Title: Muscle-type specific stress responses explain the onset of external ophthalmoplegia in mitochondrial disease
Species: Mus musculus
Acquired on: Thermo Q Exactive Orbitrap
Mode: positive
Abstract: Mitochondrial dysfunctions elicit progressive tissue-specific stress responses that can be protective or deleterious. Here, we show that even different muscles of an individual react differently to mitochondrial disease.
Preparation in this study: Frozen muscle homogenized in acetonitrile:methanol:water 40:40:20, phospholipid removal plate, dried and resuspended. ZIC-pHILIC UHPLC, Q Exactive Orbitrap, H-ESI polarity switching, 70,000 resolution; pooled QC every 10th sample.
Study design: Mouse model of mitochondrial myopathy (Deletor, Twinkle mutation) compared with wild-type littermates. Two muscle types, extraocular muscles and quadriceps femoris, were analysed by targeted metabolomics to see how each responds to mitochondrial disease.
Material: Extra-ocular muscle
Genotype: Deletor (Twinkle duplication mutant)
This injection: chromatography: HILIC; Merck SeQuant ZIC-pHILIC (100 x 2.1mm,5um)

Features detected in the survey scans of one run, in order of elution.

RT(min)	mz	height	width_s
0.06	74.094	9.8e4	8
0.16	167.154	2.9e5	24
0.38	81.045	5.1e5	54
0.40	104.071	1.3e6	11
0.40	82.053	1.2e6	11
0.40	160.076	1.2e6	56
0.40	114.066	1.2e6	11
0.42	74.098	1.4e5	7
0.56	104.071	1.8e6	12
0.56	82.053	1.5e6	12
0.56	114.066	1.5e6	12
0.56	88.076	9.5e5	99
0.56	100.076	4.9e5	119
1.04	186.222	2.4e5	94
1.08	104.071	1.4e6	24
1.08	114.066	1.0e6	41
1.24	104.071	1.4e6	17
1.24	82.053	1.2e6	41
1.26	104.107	2.7e5	6
1.50	82.053	1.2e6	12
1.56	104.071	1.5e6	11
1.62	171.113	1.9e6	13
1.62	193.134	1.9e5	117
1.64	104.071	1.4e6	11
1.64	146.980	1.9e5	115
1.64	313.176	1.1e5	118
1.78	277.095	9.7e4	61
1.90	239.139	1.9e6	112
1.90	104.071	1.5e6	11
1.90	82.053	1.3e6	25
1.90	256.165	1.6e5	109
1.92	144.982	4.3e5	112
1.94	132.077	1.0e5	30
1.98	328.200	2.8e5	9
1.98	323.528	2.1e5	8
2.00	290.189	8.1e5	9
2.00	288.688	1.1e5	5
2.02	492.323	5.6e5	11
2.02	491.796	3.5e5	9
2.02	343.199	3.4e5	9
2.02	384.582	2.5e5	7
2.02	472.436	1.4e5	7
2.02	338.203	1.2e5	8
2.02	483.440	1.0e5	6
2.04	350.207	1.5e6	9
2.04	294.861	5.7e5	8
2.04	332.871	3.3e5	5
2.04	444.405	2.8e5	11
2.04	484.788	2.6e5	9
2.04	304.864	1.9e5	7
2.04	455.409	1.5e5	8
2.04	413.363	1.5e5	7
2.04	400.378	1.3e5	4
2.04	342.875	1.2e5	5
2.06	742.500	1.6e6	9
2.06	357.214	1.6e6	8
2.06	434.780	1.4e6	10
2.06	515.290	8.3e5	15
2.06	498.803	7.8e5	12
2.06	399.347	3.1e5	15
2.06	429.236	3.0e5	5
2.06	416.267	2.8e5	10
2.06	460.293	2.5e5	12
2.06	379.227	2.3e5	6
2.06	256.850	2.2e5	6
2.06	708.512	2.1e5	9
2.06	570.509	2.0e5	8
2.06	436.283	2.0e5	9
2.06	548.346	1.9e5	5
2.06	290.858	1.6e5	5
2.06	386.362	1.2e5	5
2.06	500.467	9.0e4	7
2.07	293.191	1.7e6	13
2.07	492.297	3.1e5	9
2.07	714.383	3.1e5	13
2.07	416.757	2.5e5	9
2.07	372.241	1.5e5	7
2.07	441.394	1.2e5	8
2.09	663.453	2.0e6	9
2.09	159.076	1.7e6	20
2.09	79.494	1.2e6	13
2.09	473.191	1.1e6	13
2.09	532.316	8.9e5	12
2.09	141.066	7.4e5	13
2.09	712.453	6.6e5	14
2.09	715.496	5.0e5	12
2.09	355.321	3.8e5	16
2.09	427.378	3.3e5	13
2.09	456.793	3.3e5	6
2.09	736.542	3.0e5	6
2.09	554.339	2.9e5	6
2.09	219.168	2.6e5	9
2.09	75.608	2.4e5	7
2.09	365.212	2.3e5	12
2.09	719.423	2.1e5	6
2.09	755.494	2.0e5	8
2.09	425.774	1.9e5	8
2.09	554.176	1.5e5	6
2.09	444.298	1.5e5	8
2.11	327.289	1.3e6	19
